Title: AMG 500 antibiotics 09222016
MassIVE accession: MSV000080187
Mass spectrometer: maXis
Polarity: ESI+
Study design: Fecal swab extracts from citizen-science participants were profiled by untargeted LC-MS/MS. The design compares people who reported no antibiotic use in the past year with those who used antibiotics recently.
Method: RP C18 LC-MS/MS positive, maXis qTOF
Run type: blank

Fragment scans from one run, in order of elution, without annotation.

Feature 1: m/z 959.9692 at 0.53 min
strong (>30%): 957.9885 959.9686
medium (5-30%): 215.1802 268.2151 291.9429 357.9118 375.9079 382.9439 411.9484 627.6338 642.0635 701.5932 715.9700 769.9916 770.4926 829.9646 859.9557 867.7951 877.7190 922.0004 924.8922 957.8682

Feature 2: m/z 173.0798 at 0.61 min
strong (>30%): 90.9029 148.9796 149.9381 173.0822
medium (5-30%): 97.9476 104.0093 104.9651 108.0085 114.9594 125.9640 128.9554 146.9967 150.0179 154.9702 167.9553

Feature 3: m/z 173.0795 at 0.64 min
strong (>30%): 173.0763
medium (5-30%): 84.9594 88.9804 108.9874 112.9560 113.9421 114.0932 131.9321 138.9977 148.9677 149.9423 149.9803 150.0157 155.1354
weak (<5%): 128.9469

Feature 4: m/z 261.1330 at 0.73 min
strong (>30%): 261.1314
medium (5-30%): 135.0819 153.9926 164.9879 194.9773 206.9276 241.9063 255.8414
weak (<5%): 125.0301 178.9640

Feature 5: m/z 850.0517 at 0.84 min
strong (>30%): 808.0009
medium (5-30%): 149.9497 244.9297 245.9379 246.9226 247.9345 248.9189 283.2723 358.9339 451.9540 523.9500 563.9681 604.5427 675.9753 809.0012 850.0539
weak (<5%): 161.0329 234.9573 388.9854 496.3929 583.9838 693.9731

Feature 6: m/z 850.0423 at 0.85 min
strong (>30%): 808.0041
medium (5-30%): 142.0157 175.9870 226.9420 232.9187 245.9380 247.9308 248.9210 299.9313 341.9470 411.9457 431.9533 563.9700 675.9738 693.9993 808.9901 850.0434
weak (<5%): 228.9141 317.9368 656.0022 676.9852

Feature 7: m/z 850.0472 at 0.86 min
strong (>30%): 808.0073
medium (5-30%): 212.9155 227.9294 245.9390 246.9219 248.9156 297.9262 299.9240 319.9395 328.9722 451.9644 543.9661 563.9557 583.9765 675.9832 694.0071 809.0063 850.0483
weak (<5%): 149.9473 277.9545 324.9194 695.9943

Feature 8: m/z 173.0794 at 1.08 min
strong (>30%): 150.0145 173.0793
medium (5-30%): 81.0703 84.9589 102.9483 122.0202 128.1048 130.0550 131.9709 132.0040 133.0092 149.9370 155.0747 162.0111 165.0413 167.9545

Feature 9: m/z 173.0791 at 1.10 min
strong (>30%): 150.0131 173.0801
medium (5-30%): 84.9594 96.9379 130.9630 134.0358 143.9700 143.9974 146.9939 148.9730 149.9381 149.9602 155.9743 162.0094
weak (<5%): 90.9014 133.0721

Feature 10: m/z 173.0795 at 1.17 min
strong (>30%): 173.0807
medium (5-30%): 84.9586 103.0746 109.0983 130.9619 131.9292 131.9726 132.0041 144.9822 149.0449 149.9406 150.0004 150.0158 154.1212 169.9365

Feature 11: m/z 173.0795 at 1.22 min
strong (>30%): 150.0136 173.0775
medium (5-30%): 84.9588 102.9734 112.0755 131.9508 132.0031 157.0335
weak (<5%): 84.0685

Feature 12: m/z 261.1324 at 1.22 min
strong (>30%): 261.1307
medium (5-30%): 84.9538 178.0415 196.9155 237.9840 256.7139

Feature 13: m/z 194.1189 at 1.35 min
strong (>30%): 194.1204
medium (5-30%): 89.0611 128.9879 130.0130 135.0429 148.9906 150.9693 164.9853 169.9797 171.0154 179.0702

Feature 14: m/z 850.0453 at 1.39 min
strong (>30%): 808.0002
medium (5-30%): 245.9354 246.9227 248.9174 543.9607 563.9756 675.9804 809.0045 850.0483
weak (<5%): 304.9228 319.9357 357.9532 807.8989

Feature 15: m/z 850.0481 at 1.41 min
strong (>30%): 807.9990
medium (5-30%): 212.9170 228.9083 234.9140 245.9321 246.9178 266.9297 299.9228 319.9339 563.9598 575.8341 639.9785 655.9812 675.9745 807.8658 809.0140
weak (<5%): 183.9542 256.9860 318.9188 322.9372 397.2313 489.6528

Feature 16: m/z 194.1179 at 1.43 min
strong (>30%): 135.0467 194.1207
medium (5-30%): 97.9963 100.9892 102.9681 107.0674 123.9730 142.9767 146.9780 148.9936 164.9807 186.9455

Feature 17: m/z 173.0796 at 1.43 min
strong (>30%): 131.9315 150.0163 173.0780
medium (5-30%): 102.9711 122.0205 125.9880 137.0298 149.9398
weak (<5%): 84.9598

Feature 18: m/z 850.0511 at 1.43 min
strong (>30%): 807.9965 809.0050
medium (5-30%): 182.9733 227.9260 230.9245 245.9342 246.9287 247.9356 248.9167 317.9388 402.7640 419.9883 451.9550 675.9799 693.9955 695.9894
weak (<5%): 249.8996 299.9299 329.9815 399.8033 563.9738 675.0153

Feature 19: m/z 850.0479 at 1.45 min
strong (>30%): 808.0048 809.0038
medium (5-30%): 83.0478 185.9479 225.9299 244.9312 245.9350 246.9225 563.9510 655.9734 675.9824 850.0542
weak (<5%): 80.9531 243.9444 287.9436 293.8647 359.9416 682.7328

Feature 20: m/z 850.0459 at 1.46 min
strong (>30%): 808.0013
medium (5-30%): 173.9938 245.9373 319.9396 675.9890 809.0007 850.0474
weak (<5%): 359.9512 687.8187 694.0152 694.5026

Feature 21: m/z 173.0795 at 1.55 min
strong (>30%): 122.0204 150.0172 167.9536 173.0796
medium (5-30%): 84.9582 85.9440 99.0059 102.9699 130.9705 132.9657 143.9942 144.9850 148.9780 154.1225
weak (<5%): 159.1648

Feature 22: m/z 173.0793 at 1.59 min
strong (>30%): 173.0779
medium (5-30%): 90.8983 109.1046 115.9607 117.9465 119.0880 129.9501 130.9674 132.0062 148.9812 149.9435 150.0132 155.1812 162.0094 167.9589

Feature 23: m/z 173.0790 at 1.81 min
strong (>30%): 173.0779
medium (5-30%): 84.9589 85.0408 102.9498 118.9217 125.9958 126.9740 130.9694 141.9431 145.9963 148.9858 149.9421 150.0174 152.9732 167.9494

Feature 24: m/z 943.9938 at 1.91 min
strong (>30%): 943.9875
medium (5-30%): 371.8054 667.3435
weak (<5%): 83.0240 205.9277 412.8178 419.9887 452.6852 454.9421 462.2224 545.9576 558.0872 565.6853 566.9522 613.5380 631.5127 677.9764 808.5637 846.8054 895.3475 935.4809 941.9715

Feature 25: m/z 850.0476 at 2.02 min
strong (>30%): 807.9976
medium (5-30%): 175.9868 245.9379 248.9224 255.9511 451.9527 456.7536 471.9622 543.9462 563.9759 564.9674 635.9555 645.7852 655.9880 675.9730 809.0029 850.0467
weak (<5%): 221.0241 246.9203 265.9285 330.9824 746.4688

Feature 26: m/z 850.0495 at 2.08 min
strong (>30%): 807.9949
medium (5-30%): 83.0273 110.0535 228.0063 230.9246 243.9440 245.9422 247.9268 266.9248 269.9447 299.9288 319.9278 359.9438 389.9366 451.9544 456.9686 543.9602 562.9411 675.9761 750.3901 809.0013 850.0471

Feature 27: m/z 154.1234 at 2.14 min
strong (>30%): 154.1230
medium (5-30%): 103.9641 109.0556 135.1147

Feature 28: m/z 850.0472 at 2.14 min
strong (>30%): 807.9998
medium (5-30%): 141.9733 155.0013 215.0361 245.9359 246.9180 247.9303 264.9387 299.9327 315.9643 319.9394 348.9769 387.6641 507.4553 543.9552 635.9698 663.3338 675.9957 722.2142 809.0161 809.9998 850.0577

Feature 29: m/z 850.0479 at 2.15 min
strong (>30%): 808.0009
medium (5-30%): 207.9203 236.9626 245.9355 248.9142 254.9753 299.9234 409.9703 435.3572 451.9624 472.1306 496.8737 563.9607 597.1396 675.9836 676.9778 718.8095 789.1555 807.6248 808.9992 810.0241 850.0488

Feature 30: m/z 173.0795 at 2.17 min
strong (>30%): 173.0793
medium (5-30%): 89.0191 102.9721 109.1034 112.0400 122.0112 126.8586 127.0279 131.9308 132.0027 145.9721 149.9406 150.0159
weak (<5%): 149.0224 149.9810 151.0136

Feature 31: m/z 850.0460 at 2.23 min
strong (>30%): 808.0027
medium (5-30%): 175.9855 266.9306 299.9239 673.0041 675.9848 809.0072 850.0452
weak (<5%): 227.9325 245.9384 431.9503 453.9118 655.9748

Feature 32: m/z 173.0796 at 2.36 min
strong (>30%): 167.9489 173.0764
medium (5-30%): 83.0867 84.9589 90.9036 108.9118 113.9620 118.8952 126.9808 127.0742 131.9281 142.9665 150.0165 153.9627 155.9743

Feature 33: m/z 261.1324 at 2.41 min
strong (>30%): 261.1291
medium (5-30%): 88.0750 259.1248

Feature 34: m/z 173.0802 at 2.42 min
strong (>30%): 173.0798
medium (5-30%): 78.9981 84.9605 89.9063 126.9267 131.9324 132.0045 148.9202 148.9755 149.9453 154.1281 167.0203 167.9519 168.0258

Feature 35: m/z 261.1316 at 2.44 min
strong (>30%): 130.9974 150.9495 156.8006 209.0164 218.1513 219.9479 231.0701 259.1244

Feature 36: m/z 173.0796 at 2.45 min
strong (>30%): 173.0804
medium (5-30%): 90.9037 99.0050 104.0096 130.9759 132.0009 137.0935 145.0059 148.9775 149.0068 149.9435 150.0167 167.9522
weak (<5%): 107.9535 108.9827

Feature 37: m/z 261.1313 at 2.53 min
strong (>30%): 261.1314
medium (5-30%): 188.9846 224.9651 233.9082 259.1159
weak (<5%): 155.1183 244.9001

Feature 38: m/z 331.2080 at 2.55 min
strong (>30%): 331.2101
medium (5-30%): 163.0809 196.9030 207.1226 242.9720 246.0927 262.8490 270.0248 329.1948 329.2359
weak (<5%): 285.9154

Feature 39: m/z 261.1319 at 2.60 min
strong (>30%): 261.1319
medium (5-30%): 127.0568 141.0061 185.9311 199.9412 200.1700 203.0018 213.2435 215.0886 228.9792
weak (<5%): 229.0374

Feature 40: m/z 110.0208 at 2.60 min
strong (>30%): 96.0104
medium (5-30%): 77.9987 105.0165 106.9528

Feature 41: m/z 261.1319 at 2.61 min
strong (>30%): 261.1306
medium (5-30%): 193.0076 196.9574 219.0004
weak (<5%): 161.9399

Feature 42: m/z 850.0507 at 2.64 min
strong (>30%): 808.0045 808.9965
medium (5-30%): 153.9869 173.9896 182.9731 227.9251 236.9570 243.9460 245.9353 246.9304 256.9726 291.9312 299.9292 448.9122 452.9351 467.1479 588.9315 598.6778 640.5394 675.9702 765.9780 850.0466

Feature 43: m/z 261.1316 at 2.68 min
strong (>30%): 261.1294
medium (5-30%): 115.9539 164.9884 184.0271 201.0473 217.0823 218.1251 231.9220 244.0977
weak (<5%): 183.0999 219.0479 242.0643

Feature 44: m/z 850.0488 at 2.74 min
strong (>30%): 808.0005
medium (5-30%): 149.9469 234.9618 245.9375 246.9231 247.9282 250.9137 254.9648 357.9561 412.9298 501.9162 543.9666 563.9628 564.9592 586.8516 675.8647 675.9802 676.9774 693.9858 807.9389 808.9949 850.0477

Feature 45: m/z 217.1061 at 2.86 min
strong (>30%): 217.1077
medium (5-30%): 151.9336 164.9069 192.9625
weak (<5%): 169.9497 174.9595

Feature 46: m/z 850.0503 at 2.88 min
strong (>30%): 808.0002
medium (5-30%): 185.9497 212.9179 245.9394 319.9386 360.9592 533.3389 543.9434 675.9745 809.0128
weak (<5%): 210.9208 228.9144 248.9187 329.9802 330.9649 391.9424 481.1844 583.9937 809.9864

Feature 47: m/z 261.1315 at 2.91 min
strong (>30%): 261.1318
medium (5-30%): 107.0877 125.0949 199.1687 210.9249 233.0927 256.9350

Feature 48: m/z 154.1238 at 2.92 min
strong (>30%): 154.1254
medium (5-30%): 110.9794 141.1295

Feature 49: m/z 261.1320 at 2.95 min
strong (>30%): 261.1316
medium (5-30%): 120.0819 187.0779 237.9305 259.1202
weak (<5%): 175.0767

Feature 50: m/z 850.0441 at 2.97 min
strong (>30%): 808.0031
medium (5-30%): 147.0812 164.9568 195.0695 243.9509 245.9345 248.9226 255.9505 299.9237 319.9243 321.9319 324.8517 394.8539 413.2199 449.9697 564.9603 586.9518 635.9752 675.9765 808.9599 809.0157 850.0471

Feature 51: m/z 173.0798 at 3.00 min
strong (>30%): 173.0792
medium (5-30%): 95.0881 99.0051 116.0510 122.0209 131.9337 133.9276 149.0098 149.9381 150.0146 155.9765

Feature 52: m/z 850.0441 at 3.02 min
strong (>30%): 808.0016 808.9979
medium (5-30%): 184.0252 245.9350 299.9330 563.9664 675.9820 703.1559 798.9648 850.0329
weak (<5%): 185.9508 224.9591 244.9283 334.8845 488.3197 556.0594 563.1718 566.8839 584.9814 655.9573 762.6570 846.9619

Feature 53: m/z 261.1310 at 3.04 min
strong (>30%): 261.1303
medium (5-30%): 179.0130
weak (<5%): 236.9417 259.1084

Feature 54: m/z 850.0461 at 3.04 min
strong (>30%): 808.0049
medium (5-30%): 175.9948 183.9570 233.9815 234.9643 245.9356 247.9346 255.8595 289.9324 317.9348 358.9591 359.9395 439.8801 543.9617 549.3157 563.9679 635.9863 655.9639 675.2725 675.9697 808.9933 850.0550

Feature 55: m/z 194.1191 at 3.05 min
strong (>30%): 194.1191
medium (5-30%): 133.0878 135.0435 139.9827 170.9876
weak (<5%): 165.1184

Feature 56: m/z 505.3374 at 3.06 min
strong (>30%): 505.3341
medium (5-30%): 89.0594 99.9895 146.0948 163.0017 453.4859 487.3318 503.3120
weak (<5%): 173.9986 210.1611 227.1995 239.0719 269.1503 342.0971 369.0461 408.9491 428.9954 457.7381

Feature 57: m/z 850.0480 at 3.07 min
strong (>30%): 808.0077
medium (5-30%): 130.0349 155.0978 183.9571 212.9181 244.9298 245.9334 246.9223 299.9237 348.9348 431.9416 563.9689 635.9659 675.9832 695.9960 808.1168 808.9983 810.0146 850.0589
weak (<5%): 339.9265 473.8078 591.3514

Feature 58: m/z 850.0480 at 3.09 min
strong (>30%): 808.0015
medium (5-30%): 89.0660 182.9685 245.9400 254.9727 523.9624 675.9863 809.0063 850.0485
weak (<5%): 164.9554 218.9519 222.9387 247.9253 693.9963

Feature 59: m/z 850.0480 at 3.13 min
strong (>30%): 808.0007 809.0147
medium (5-30%): 245.9460 299.9274 319.9349 675.9792 807.9240 809.1298 850.0505
weak (<5%): 229.9199 248.9160 254.1494 580.7348 621.1193 809.9955

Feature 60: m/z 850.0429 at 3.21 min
strong (>30%): 808.0016
medium (5-30%): 212.9193 247.9355 295.9392 299.9211 675.9598 809.0029 850.0522
weak (<5%): 514.0603 655.9781

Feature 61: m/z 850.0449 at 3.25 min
strong (>30%): 808.0004
medium (5-30%): 161.0370 241.9386 243.9427 245.9357 246.9267 248.9151 564.9750 655.9902 675.9798 693.9831 695.9918 809.0054 850.0389
weak (<5%): 162.9673 204.9734 229.9225 247.9258 292.2937 358.9322 431.0587 807.9075

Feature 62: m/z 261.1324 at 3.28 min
strong (>30%): 261.1292
medium (5-30%): 100.9423 141.0890 163.1494 220.1176 233.8921 251.1584 259.1133
weak (<5%): 258.8174

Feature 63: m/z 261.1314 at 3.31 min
strong (>30%): 261.1328
medium (5-30%): 159.0312 213.8109 236.8927 242.1402 249.9101 258.9149
